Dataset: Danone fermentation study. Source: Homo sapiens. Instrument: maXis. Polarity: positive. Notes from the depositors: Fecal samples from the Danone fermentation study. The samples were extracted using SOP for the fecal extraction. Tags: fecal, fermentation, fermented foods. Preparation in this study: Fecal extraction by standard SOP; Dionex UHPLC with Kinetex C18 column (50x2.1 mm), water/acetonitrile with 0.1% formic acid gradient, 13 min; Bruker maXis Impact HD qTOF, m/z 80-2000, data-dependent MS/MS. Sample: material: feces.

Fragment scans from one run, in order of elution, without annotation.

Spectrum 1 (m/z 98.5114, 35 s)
(98.5132 100)
(82.0676 62)

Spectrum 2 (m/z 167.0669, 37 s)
(167.0685 100)
(163.0310 15)
(163.0062 8)
(162.0083 8)
(149.0534 5)
(140.0727 6)
(138.9917 6)
(125.9861 6)
(122.9596 8)
(121.0855 5)
(120.0817 56)
(102.9700 14)
(84.9584 33)
(83.0477 10)

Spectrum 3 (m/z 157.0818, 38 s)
(157.0826 100)
(146.0267 7)
(140.0271 7)
(140.0061 9)
(133.9776 5)
(133.0558 11)
(132.9751 7)
(125.0045 23)
(106.9911 6)
(106.9586 8)
(99.0424 11)
(97.0263 14)

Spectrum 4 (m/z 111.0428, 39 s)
(111.0436 100)
(108.9604 3)
(99.0147 8)
(98.0058 11)
(97.0086 12)
(96.0082 25)
(87.0039 7)

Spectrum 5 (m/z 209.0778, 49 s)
(209.0768 100)
(193.1094 7)
(173.0170 6)
(165.1050 7)
(163.1239 5)
(149.0934 6)
(149.0592 30)
(148.0991 6)
(129.9864 5)
(126.9798 4)
(123.0792 6)
(107.0830 8)
(105.0336 13)
(95.0890 6)

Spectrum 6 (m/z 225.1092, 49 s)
(225.1118 100)
(221.0381 6)
(206.0793 11)
(201.9687 8)
(191.1641 7)
(186.0553 9)
(183.0976 8)
(169.0545 6)
(159.9703 7)
(156.0255 6)
(144.9905 7)
(129.0643 6)
(120.0815 6)
(107.0688 7)

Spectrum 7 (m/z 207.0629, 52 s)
(207.0615 100)
(203.0009 6)
(197.9991 8)
(197.0061 7)
(191.0408 6)
(178.0546 8)
(176.9938 7)
(168.9978 7)
(166.0619 6)
(160.0532 7)
(127.0724 6)
(115.0642 7)
(105.0359 8)
(99.0468 6)

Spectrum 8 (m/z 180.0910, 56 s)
(180.0913 79)
(173.0514 15)
(171.0850 100)
(162.0834 12)
(143.1127 7)
(135.0546 7)
(127.0494 11)
(124.0484 6)
(118.0465 20)
(109.0409 7)
(108.0882 9)
(107.0481 7)
(103.0417 7)
(100.0334 8)

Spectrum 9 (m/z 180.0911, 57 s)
(180.0909 46)
(177.0566 6)
(171.0858 100)
(170.0782 6)
(166.0567 5)
(162.1402 6)
(162.0825 9)
(159.0650 5)
(150.0484 6)
(144.0600 9)
(143.1087 6)
(107.0816 5)
(83.0483 5)
(79.0612 6)

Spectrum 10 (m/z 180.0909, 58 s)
(180.0903 100)
(177.0409 6)
(173.0496 4)
(171.1913 5)
(171.0854 66)
(170.0745 3)
(151.0721 6)
(144.0600 3)
(143.1021 5)
(138.0160 4)
(127.0566 6)
(125.0945 8)
(123.0421 4)
(118.0438 5)

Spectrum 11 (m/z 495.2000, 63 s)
(338.1083 18)
(337.1047 100)
(337.0610 11)

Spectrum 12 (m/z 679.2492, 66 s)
(488.5558 4)
(366.1398 37)
(365.1345 100)
(338.1061 15)
(337.1048 52)
(243.0047 4)

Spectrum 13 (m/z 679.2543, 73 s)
(468.9836 6)
(457.3175 6)
(366.1404 20)
(365.1352 100)
(338.1089 13)
(337.1063 45)
(186.0547 5)

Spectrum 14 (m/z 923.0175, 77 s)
(923.0145 100)
(789.9921 65)
(677.9742 43)
(657.9728 7)
(565.9597 20)
(453.9432 7)
(321.9274 9)
(320.9243 16)
(319.9298 8)
(299.9286 7)
(256.9685 8)
(248.9178 8)
(247.9324 17)
(245.9322 8)

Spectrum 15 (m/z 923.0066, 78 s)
(923.0168 100)
(790.9864 12)
(789.9919 68)
(678.9672 9)
(677.9800 31)
(675.9702 7)
(565.9689 14)
(545.9620 7)
(453.9499 9)
(451.9629 7)
(321.9309 9)
(319.9295 11)
(247.9290 9)
(236.9590 7)

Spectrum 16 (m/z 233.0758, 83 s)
(233.0780 100)
(218.0649 4)
(216.0233 4)
(215.0247 9)
(213.9240 6)
(209.0647 12)
(207.0436 5)
(194.0671 4)
(173.0944 5)
(171.0465 4)
(169.0835 6)
(143.0352 4)
(119.1330 6)
(105.0350 7)

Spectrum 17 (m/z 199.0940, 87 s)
(199.0933 100)
(188.0756 8)
(181.1155 7)
(181.0844 9)
(176.0486 7)
(176.0151 7)
(174.9742 9)
(167.0639 8)
(155.0980 7)
(150.0401 9)
(135.9955 6)
(133.0277 6)
(114.9693 9)
(105.0352 11)

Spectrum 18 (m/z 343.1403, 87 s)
(343.1433 5)
(332.0675 5)
(323.1959 7)
(283.0383 6)
(271.7404 5)
(255.0243 4)
(223.0777 6)
(208.0843 7)
(207.0465 6)
(164.0827 12)
(163.0756 100)
(158.9848 6)
(106.0392 11)
(105.0313 9)

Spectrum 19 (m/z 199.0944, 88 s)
(199.0916 100)
(183.0749 8)
(181.0807 5)
(180.0807 6)
(174.9876 11)
(158.0579 11)
(155.0703 7)
(151.0778 5)
(147.0527 13)
(136.0757 6)
(125.0011 9)
(102.0629 5)

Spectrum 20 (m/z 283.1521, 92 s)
(283.1521 100)
(257.0666 11)
(243.0516 9)
(237.0146 8)
(223.0924 12)
(223.0587 9)
(215.0587 15)
(214.0730 9)
(178.9496 11)
(163.0700 12)
(155.0729 10)
(149.0988 8)
(143.1066 7)
(114.0652 8)

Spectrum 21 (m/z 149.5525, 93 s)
(147.0461 11)
(140.9974 7)
(138.0366 10)
(113.0503 10)
(106.8781 8)
(105.0333 100)

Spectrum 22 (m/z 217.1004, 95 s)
(217.0977 20)
(215.0264 8)
(201.1108 17)
(197.0139 18)
(195.0502 7)
(183.0992 100)
(179.0076 8)
(155.1078 12)
(146.0444 12)
(144.0819 19)
(137.1228 7)
(105.0340 54)
(99.0431 14)
(95.0856 7)

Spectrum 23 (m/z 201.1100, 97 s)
(201.1096 100)
(183.1008 39)
(182.9559 3)
(178.9819 4)
(176.9817 4)
(170.0485 5)
(165.0931 9)
(158.0617 4)
(155.1102 7)
(155.0411 3)
(141.0376 4)
(137.0959 3)
(123.0820 7)
(99.0428 15)

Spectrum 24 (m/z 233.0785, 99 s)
(233.0759 100)
(223.0902 4)
(215.0337 3)
(210.0617 4)
(209.0586 16)
(197.0102 3)
(191.0309 6)
(186.0527 6)
(185.0791 5)
(158.9616 3)
(130.0072 5)
(106.0368 8)
(105.0339 8)
(93.0714 4)

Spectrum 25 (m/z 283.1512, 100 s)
(283.1509 100)
(267.1221 10)
(258.9189 8)
(247.2551 8)
(228.0270 8)
(223.0917 7)
(217.1002 10)
(213.0188 6)
(198.0970 8)
(197.0149 7)
(196.0685 8)
(179.0025 7)
(149.0844 6)
(105.0318 7)

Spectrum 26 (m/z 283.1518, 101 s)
(283.1517 100)
(265.3300 4)
(265.1381 8)
(252.1039 4)
(250.9004 6)
(247.2569 6)
(243.0642 5)
(223.0954 4)
(215.0625 8)
(211.0823 5)
(181.0486 4)
(168.9951 4)
(144.0915 4)
(105.0342 4)

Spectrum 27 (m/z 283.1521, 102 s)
(283.1526 100)
(266.1491 8)
(265.1436 22)
(263.1162 10)
(249.1315 7)
(247.2476 6)
(239.1823 7)
(229.0610 7)
(223.0954 22)
(179.0091 11)
(178.9901 7)
(143.0509 6)
(139.0405 12)
(107.0831 6)

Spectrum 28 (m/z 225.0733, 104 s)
(225.0735 100)
(213.1022 8)
(210.0004 10)
(207.1359 14)
(207.0958 16)
(205.1173 8)
(193.0711 9)
(192.0370 9)
(183.1036 11)
(183.0833 10)
(167.0695 10)
(129.0540 8)
(123.0810 8)
(110.0597 8)

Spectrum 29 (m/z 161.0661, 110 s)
(161.0657 100)
(155.9870 10)
(150.0471 10)
(143.0570 7)
(143.0034 5)
(139.0483 13)
(138.0435 6)
(126.0421 19)
(116.9682 6)
(115.0262 8)
(105.0328 6)

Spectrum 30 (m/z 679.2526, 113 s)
(367.1461 7)
(366.1433 19)
(365.1362 100)
(338.1038 7)
(337.1054 54)
(107.0856 5)

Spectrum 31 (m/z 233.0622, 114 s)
(219.0646 72)
(218.0701 91)
(215.0415 68)
(215.0213 75)
(213.1237 75)
(199.0942 93)
(197.0115 51)
(189.0717 47)
(139.0522 65)
(135.0770 51)
(126.0985 53)
(121.0998 54)
(105.0340 100)
(104.9922 74)

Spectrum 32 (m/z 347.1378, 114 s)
(329.1254 5)
(217.2690 5)
(207.0780 5)
(195.0265 7)
(186.0846 9)
(185.8917 4)
(185.0820 100)
(173.0928 5)
(170.0614 9)
(154.0624 14)
(153.0592 22)
(137.9750 5)
(125.0587 22)

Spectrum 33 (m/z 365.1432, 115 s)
(363.2164 50)
(357.7488 64)
(348.1697 70)
(347.1679 100)
(345.0885 45)
(307.0987 47)
(303.1179 48)
(297.0595 48)
(279.1116 68)
(235.2385 47)
(183.0557 45)
(175.1224 52)
(175.0604 47)
(168.0672 47)

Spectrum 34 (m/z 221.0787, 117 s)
(221.0785 100)
(218.0579 4)
(218.0251 4)
(217.0760 4)
(209.0774 4)
(203.0974 4)
(203.0218 6)
(181.0766 3)
(175.1100 3)
(175.0448 5)
(163.0745 5)
(157.0208 4)
(132.0642 4)
(84.0792 3)

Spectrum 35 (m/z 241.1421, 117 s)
(241.1419 100)
(233.0280 8)
(218.0470 9)
(217.0992 10)
(196.1037 15)
(189.0904 9)
(182.0360 9)
(176.0606 12)
(159.1018 11)
(150.0548 11)
(149.0615 9)
(115.0813 11)
(110.1013 8)
(105.0335 10)

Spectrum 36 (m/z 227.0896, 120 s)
(227.0860 100)
(219.0957 13)
(187.0459 9)
(181.9512 13)
(168.9975 10)
(167.1052 18)
(167.0740 10)
(165.0874 8)
(163.1106 8)
(163.0721 8)
(126.0974 9)
(125.0635 10)
(105.0311 14)
(104.9455 9)

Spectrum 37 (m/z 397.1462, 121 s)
(397.1468 63)
(389.1839 7)
(379.3043 7)
(289.1035 8)
(243.0162 7)
(235.0899 9)
(234.0865 8)
(221.0577 8)
(209.0771 100)
(167.0747 17)
(160.0564 7)
(154.9445 8)
(149.0582 7)
(137.0596 8)

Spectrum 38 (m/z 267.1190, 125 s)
(267.1218 100)
(259.0746 10)
(242.1209 11)
(236.0889 7)
(231.0880 7)
(215.0208 16)
(209.1190 7)
(207.0885 9)
(206.1782 11)
(196.0842 8)
(194.1089 7)
(165.0863 7)
(146.0941 7)
(86.0944 7)

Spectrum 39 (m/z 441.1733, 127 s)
(441.1714 100)
(439.1560 9)
(403.2503 11)
(374.1569 10)
(373.1117 11)
(345.8452 11)
(334.0898 10)
(329.1140 10)
(315.1239 18)
(304.1064 9)
(298.0980 9)
(296.1138 10)
(215.0285 10)
(199.1327 8)

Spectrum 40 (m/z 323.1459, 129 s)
(323.1475 100)
(321.1266 15)
(283.1383 13)
(281.0713 13)
(259.0674 12)
(238.0824 11)
(221.0583 11)
(214.9311 12)
(199.0132 11)
(198.1419 12)
(193.1370 10)
(161.0787 11)
(149.0990 13)
(86.0972 10)

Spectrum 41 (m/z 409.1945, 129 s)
(398.1395 46)
(393.1943 45)
(392.1889 48)
(391.1919 100)
(365.9838 34)
(347.2388 51)
(333.0999 46)
(317.1573 37)
(249.0456 34)
(234.1060 34)
(227.0354 37)
(205.0954 34)
(176.9038 34)
(161.0688 35)

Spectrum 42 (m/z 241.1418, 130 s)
(241.1400 100)
(239.0411 5)
(225.1207 7)
(223.1543 7)
(223.1293 7)
(205.1179 6)
(196.1018 11)
(194.0838 5)
(167.1078 6)
(163.0879 6)
(159.1208 5)
(139.0348 8)
(97.0657 7)
(83.0471 6)

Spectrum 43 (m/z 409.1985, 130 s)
(409.2019 100)
(392.2023 6)
(391.1929 37)
(361.7976 9)
(359.2492 6)
(347.0858 10)
(340.6881 10)
(296.1210 8)
(279.1477 11)
(251.1448 7)
(242.1018 6)
(212.9853 6)
(141.0919 7)
(105.0438 6)

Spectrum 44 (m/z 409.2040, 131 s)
(409.2037 100)
(391.1985 23)
(325.8795 4)
(312.1102 6)
(310.1336 4)
(286.1060 4)
(285.1200 4)
(239.1320 4)
(225.0863 3)
(199.1788 4)
(193.0233 4)
(179.0023 4)
(177.0620 5)
(141.0904 4)

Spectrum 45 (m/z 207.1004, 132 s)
(207.0967 100)
(195.0784 17)
(194.0696 13)
(193.0428 19)
(189.1010 13)
(176.0827 15)
(173.0416 15)
(165.0828 12)
(145.0658 13)
(140.0441 16)
(124.0813 19)
(105.0335 16)
(95.0493 18)
(89.0127 12)

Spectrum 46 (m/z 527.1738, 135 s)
(527.1745 100)
(465.1700 8)
(383.1302 5)
(338.1038 5)
(337.1082 11)
(329.0879 8)
(284.1619 6)
(284.1175 5)
(283.1504 12)
(283.1156 8)
(269.1462 6)
(221.0784 5)
(220.0693 6)
(211.0962 4)

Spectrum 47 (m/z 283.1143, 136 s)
(283.1151 100)
(281.1378 16)
(272.1208 3)
(267.0509 3)
(266.1415 5)
(265.1364 11)
(261.0883 4)
(258.9167 3)
(257.8170 4)
(229.0131 3)
(149.0592 7)
(147.1116 3)
(133.0356 3)
(105.0377 3)

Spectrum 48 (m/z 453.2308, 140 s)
(453.2326 100)
(436.2234 13)
(435.2220 25)
(397.0880 6)
(368.9739 6)
(293.0280 6)
(283.1607 6)
(235.0560 6)
(223.0624 9)
(209.0679 6)
(190.9605 6)
(155.1135 8)
(140.0668 7)
(97.0877 7)

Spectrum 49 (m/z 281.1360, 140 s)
(281.1370 100)
(265.1411 20)
(264.1212 3)
(263.1292 3)
(262.1384 3)
(252.0929 3)
(250.0948 4)
(247.1280 4)
(229.9549 3)
(229.1346 4)
(223.1037 3)
(191.1113 3)
(136.0809 3)
(99.0434 4)

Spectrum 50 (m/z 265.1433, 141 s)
(265.1414 100)
(249.1097 10)
(247.1327 7)
(214.0473 8)
(207.0801 8)
(191.0478 9)
(187.0763 7)
(165.0919 8)
(157.1021 9)
(138.0913 7)
(127.0430 11)
(123.0774 7)
(111.0462 7)
(105.0679 7)

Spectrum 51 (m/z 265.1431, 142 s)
(265.1407 100)
(249.1124 11)
(246.0513 8)
(232.0957 7)
(231.1138 7)
(230.0847 11)
(215.0266 9)
(207.0968 6)
(193.0874 8)
(191.1027 9)
(179.0038 8)
(172.0904 9)
(146.0722 7)
(109.0678 7)

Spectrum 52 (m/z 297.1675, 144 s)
(297.1684 100)
(295.1108 4)
(281.1352 4)
(279.1712 8)
(279.0864 4)
(260.0903 4)
(240.1018 5)
(227.1408 4)
(163.0726 7)
(161.0952 4)
(151.0760 5)
(110.0970 5)
(107.0859 7)
(85.0338 5)

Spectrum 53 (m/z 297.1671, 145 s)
(297.1702 100)
(295.1505 19)
(295.1182 11)
(279.0835 8)
(278.1420 12)
(213.0839 7)
(193.1400 14)
(167.0696 10)
(163.0703 8)
(145.1049 13)
(128.9889 7)
(127.0850 8)
(97.0602 7)
(83.0252 8)

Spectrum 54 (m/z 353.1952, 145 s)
(353.1930 100)
(351.1810 13)
(343.2093 7)
(329.0342 10)
(321.0926 7)
(272.1122 8)
(250.0774 10)
(247.1372 11)
(219.0117 8)
(193.0612 7)
(179.0009 8)
(175.0799 7)
(166.0786 13)
(144.0786 8)

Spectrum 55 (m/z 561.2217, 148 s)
(405.1416 4)
(388.1384 15)
(387.1329 100)
(250.0680 5)
(249.0651 39)
(231.0539 34)
(213.0434 14)

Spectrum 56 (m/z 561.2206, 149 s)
(559.2872 6)
(558.2166 6)
(427.1033 6)
(405.1418 7)
(388.1447 12)
(387.1317 100)
(385.1594 7)
(337.1060 23)
(297.1704 5)
(249.0675 34)
(231.0556 33)
(215.1612 5)
(213.0432 15)
(167.0739 6)

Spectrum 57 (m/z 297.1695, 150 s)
(297.1667 100)
(295.1498 12)
(295.1147 15)
(287.0724 7)
(279.0974 6)
(273.1022 8)
(265.0938 6)
(234.1050 8)
(215.0213 6)
(209.1526 7)
(207.0938 7)
(181.0833 8)
(163.0795 9)
(79.0532 6)

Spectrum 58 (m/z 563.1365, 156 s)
(563.1332 100)
(452.1043 12)
(445.0534 11)
(365.1344 10)
(352.1105 9)
(348.0835 11)
(340.1132 9)
(338.0916 9)
(337.1028 57)
(323.1395 14)
(321.1317 38)
(281.1336 12)
(247.0966 11)
(181.0511 10)

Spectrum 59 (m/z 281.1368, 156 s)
(281.1362 100)
(271.0940 2)
(265.1347 3)
(264.1254 2)
(263.1366 2)
(214.0156 2)
(205.1223 2)
(199.0997 2)
(196.0833 2)
(191.0717 2)
(167.0687 2)
(165.0882 5)
(139.0367 4)
(95.0515 3)

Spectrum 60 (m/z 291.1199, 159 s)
(291.1196 100)
(288.1147 14)
(284.1117 10)
(275.1481 16)
(269.0738 14)
(231.2548 11)
(222.0910 10)
(212.1381 14)
(211.1303 13)
(207.0959 10)
(193.0661 11)
(155.1082 12)
(149.0606 21)
(97.0301 9)

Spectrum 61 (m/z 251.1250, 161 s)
(251.1233 100)
(249.1049 6)
(222.0816 4)
(219.1193 3)
(173.0620 5)
(160.0812 5)
(159.0771 5)
(145.0669 6)
(142.0791 4)
(129.1051 3)
(127.0429 4)
(118.0892 3)
(109.1007 4)
(82.0371 3)

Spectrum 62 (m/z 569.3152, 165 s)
(569.3179 100)
(365.1342 4)
(338.1175 5)
(323.1507 11)
(309.1600 3)
(308.1552 4)
(307.1516 6)
(307.1083 4)
(285.1338 5)
(283.1473 6)
(275.0654 3)
(267.1239 6)
(250.1151 4)
(249.1126 29)

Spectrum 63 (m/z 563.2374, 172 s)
(563.2387 99)
(337.1033 26)
(323.1512 8)
(321.1276 11)
(320.1118 9)
(319.1079 100)
(301.0931 40)
(281.0890 9)
(267.1578 16)
(263.0818 56)
(247.0957 15)
(245.0706 28)
(227.0584 21)
(209.0537 8)

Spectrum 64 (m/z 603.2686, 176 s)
(433.1736 5)
(416.1673 19)
(415.1639 100)
(264.0839 5)
(263.0805 38)
(245.0704 36)
(227.0594 19)

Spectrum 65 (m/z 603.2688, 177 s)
(433.1751 4)
(416.1676 21)
(415.1641 100)
(263.0806 40)
(245.0696 30)
(227.0593 14)
(209.0491 4)

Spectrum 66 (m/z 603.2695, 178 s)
(433.1735 8)
(416.1662 15)
(415.1625 100)
(264.0846 6)
(263.0807 51)
(246.0732 5)
(245.0701 42)
(227.0605 11)
(209.0485 5)

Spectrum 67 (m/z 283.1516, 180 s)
(283.1507 100)
(281.1591 4)
(261.0363 5)
(257.0454 4)
(251.1291 4)
(220.1377 4)
(187.1125 6)
(183.0982 10)
(165.0953 7)
(147.0798 6)
(139.0786 4)
(133.0637 24)
(121.0635 5)
(107.0482 20)

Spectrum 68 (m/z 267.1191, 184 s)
(267.1220 100)
(265.1401 13)
(251.1105 6)
(250.1073 30)
(249.1442 22)
(243.1042 6)
(209.1082 11)
(204.1022 10)
(185.1241 6)
(185.0504 13)
(168.1010 9)
(150.0929 12)
(100.0837 9)
(81.0767 6)

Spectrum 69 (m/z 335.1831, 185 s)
(335.1816 100)
(333.1635 15)
(317.1695 5)
(289.2011 4)
(282.0128 4)
(275.0975 5)
(275.0598 6)
(226.1011 4)
(225.1513 4)
(219.1445 5)
(181.0720 5)
(149.0612 9)
(137.0977 5)
(124.0756 4)

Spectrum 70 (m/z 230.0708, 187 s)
(230.0706 100)
(225.0667 4)
(216.0293 5)
(215.0229 30)
(207.0567 8)
(197.0119 24)
(179.0009 14)
(163.0290 5)
(160.9917 7)
(150.0640 18)
(149.0590 12)
(145.0173 4)
(106.0380 5)
(105.0339 58)

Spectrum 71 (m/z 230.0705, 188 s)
(230.0708 100)
(225.0664 7)
(215.0229 26)
(212.1015 5)
(207.0566 5)
(197.0102 16)
(181.0384 6)
(179.0004 9)
(163.0272 7)
(160.9899 4)
(150.0625 9)
(149.0603 13)
(106.0363 7)
(105.0338 48)

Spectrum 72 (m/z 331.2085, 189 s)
(331.2068 100)
(329.1991 8)
(329.1214 4)
(328.0956 3)
(313.1729 3)
(295.1942 3)
(277.1881 3)
(226.1006 3)
(193.1177 3)
(163.1118 4)
(161.0929 3)
(149.0594 75)
(105.0319 12)
(97.0695 4)

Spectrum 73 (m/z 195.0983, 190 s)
(195.0981 100)
(193.0419 12)
(168.0409 7)
(163.0294 7)
(159.1181 9)
(137.1045 10)
(135.0802 7)
(135.0440 13)
(134.0659 5)
(126.0469 11)
(125.0609 6)
(122.1029 12)
(116.0033 7)
(105.0326 7)

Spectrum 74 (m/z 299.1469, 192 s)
(299.1476 100)
(283.1564 6)
(281.1667 10)
(247.0847 11)
(241.1495 6)
(223.1310 8)
(221.1200 5)
(205.1221 11)
(135.1129 7)
(135.0788 8)
(123.0802 6)
(105.0371 8)
(101.0603 7)
(79.0509 6)

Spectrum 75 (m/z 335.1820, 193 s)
(335.1830 100)
(333.2094 5)
(333.1712 5)
(303.1372 5)
(301.1231 4)
(283.1101 5)
(257.1309 11)
(251.1293 5)
(241.0959 5)
(229.1348 6)
(221.0813 10)
(150.0616 4)
(149.0638 5)
(105.0330 7)

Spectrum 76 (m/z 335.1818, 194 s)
(335.1834 100)
(333.1731 13)
(333.1290 10)
(303.1333 8)
(301.1168 9)
(285.1205 6)
(283.1103 6)
(257.1284 19)
(239.1269 6)
(212.1002 5)
(176.0943 5)
(151.0383 7)
(150.0630 8)
(149.0575 10)

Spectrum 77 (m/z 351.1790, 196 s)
(351.1813 100)
(349.2021 24)
(349.1636 21)
(333.1968 7)
(307.1419 13)
(293.1380 16)
(277.1030 15)
(253.1038 6)
(236.0959 9)
(235.0965 52)
(232.0848 7)
(209.0681 20)
(191.0600 7)
(149.0621 8)

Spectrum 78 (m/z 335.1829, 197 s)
(335.1836 100)
(333.1676 9)
(303.1422 5)
(301.1179 8)
(285.1254 7)
(257.1251 4)
(233.0753 4)
(215.0226 6)
(190.0845 6)
(172.9529 5)
(171.1053 5)
(150.0639 13)
(149.0586 13)
(143.1151 4)

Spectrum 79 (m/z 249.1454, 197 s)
(249.1444 100)
(247.1260 8)
(227.0826 9)
(207.1355 8)
(203.0432 8)
(197.0334 8)
(189.0571 7)
(185.1363 9)
(173.1050 7)
(163.1424 8)
(159.0357 9)
(152.0623 10)
(151.0338 8)
(128.0095 8)

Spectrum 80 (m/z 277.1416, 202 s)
(277.1431 100)
(269.1364 4)
(260.1275 7)
(240.1372 7)
(203.0613 5)
(201.0437 5)
(192.0547 5)
(183.0988 5)
(178.0739 5)
(149.0604 7)
(129.0652 5)
(97.0306 4)
(85.0280 4)
(79.0531 6)

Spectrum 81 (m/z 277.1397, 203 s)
(277.1404 100)
(267.1316 10)
(262.1788 9)
(237.1137 18)
(230.1328 10)
(203.1028 9)
(187.0828 9)
(180.0133 9)
(158.0303 13)
(151.1125 12)
(147.1140 12)
(130.0444 9)
(119.0193 10)
(105.0342 28)

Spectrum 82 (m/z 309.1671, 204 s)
(309.1678 100)
(307.1578 11)
(291.1967 12)
(273.1878 6)
(261.0988 6)
(249.1480 8)
(245.0495 6)
(167.0973 8)
(155.1077 6)
(151.1152 11)
(133.1216 6)
(119.0873 6)
(109.0657 8)
(95.0498 7)

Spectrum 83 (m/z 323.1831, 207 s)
(323.1847 100)
(321.1699 22)
(321.1335 16)
(305.1807 15)
(305.1399 10)
(290.1713 8)
(261.1133 8)
(240.1432 8)
(223.1327 8)
(189.0890 7)
(149.0633 11)
(124.0406 8)
(123.0397 18)
(107.0831 9)

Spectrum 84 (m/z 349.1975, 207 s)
(349.1980 100)
(347.1840 8)
(313.1664 7)
(303.1346 8)
(291.1300 3)
(257.1272 7)
(205.0835 5)
(175.1173 3)
(174.0721 4)
(171.1003 5)
(159.1125 6)
(153.0965 12)
(141.0898 3)
(107.0469 3)

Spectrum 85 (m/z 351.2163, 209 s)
(351.2143 100)
(349.1990 56)
(349.1669 14)
(349.0636 4)
(317.1731 5)
(315.1496 5)
(304.1349 3)
(269.1812 4)
(213.1207 4)
(211.1363 6)
(193.1180 4)
(166.0499 5)
(147.1149 4)
(99.0429 5)

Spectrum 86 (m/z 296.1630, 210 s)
(296.1623 100)
(285.1596 20)
(270.1377 12)
(241.1569 10)
(224.1290 14)
(211.1215 26)
(209.1161 15)
(199.1131 14)
(167.1098 17)
(153.0919 11)
(135.0453 10)
(126.0905 28)
(125.0851 39)
(124.0744 36)

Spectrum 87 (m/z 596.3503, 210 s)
(596.3481 12)
(594.3350 40)
(593.3311 100)
(470.2631 15)
(469.2563 10)
(468.2509 12)
(346.1767 6)
(345.1761 46)
(344.1716 97)
(343.1662 55)
(285.1612 16)
(225.1378 5)
(211.1215 6)
(164.0710 4)

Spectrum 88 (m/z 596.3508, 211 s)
(596.3512 28)
(594.3327 30)
(593.3322 100)
(471.2665 13)
(470.2654 31)
(469.2567 13)
(468.2428 7)
(346.1830 11)
(345.1768 55)
(344.1713 91)
(343.1664 46)
(285.1595 13)
(212.1260 6)
(211.1234 9)

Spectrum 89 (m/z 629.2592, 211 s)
(626.3057 7)
(407.2034 9)
(401.1767 7)
(355.1283 7)
(317.1780 10)
(313.0936 31)
(299.1650 8)
(281.1504 14)
(271.0912 12)
(243.1547 7)
(152.0433 7)
(151.0403 100)
(133.1560 7)
(133.0866 7)

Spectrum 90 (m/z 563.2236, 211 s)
(338.1096 24)
(337.1985 7)
(337.1051 100)
(337.0666 6)
(335.1864 5)
(249.1447 6)
(249.1098 34)

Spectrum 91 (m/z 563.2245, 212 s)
(338.1069 20)
(337.2016 5)
(337.1045 100)
(335.1852 9)
(250.1109 6)
(249.1449 5)
(249.1106 21)
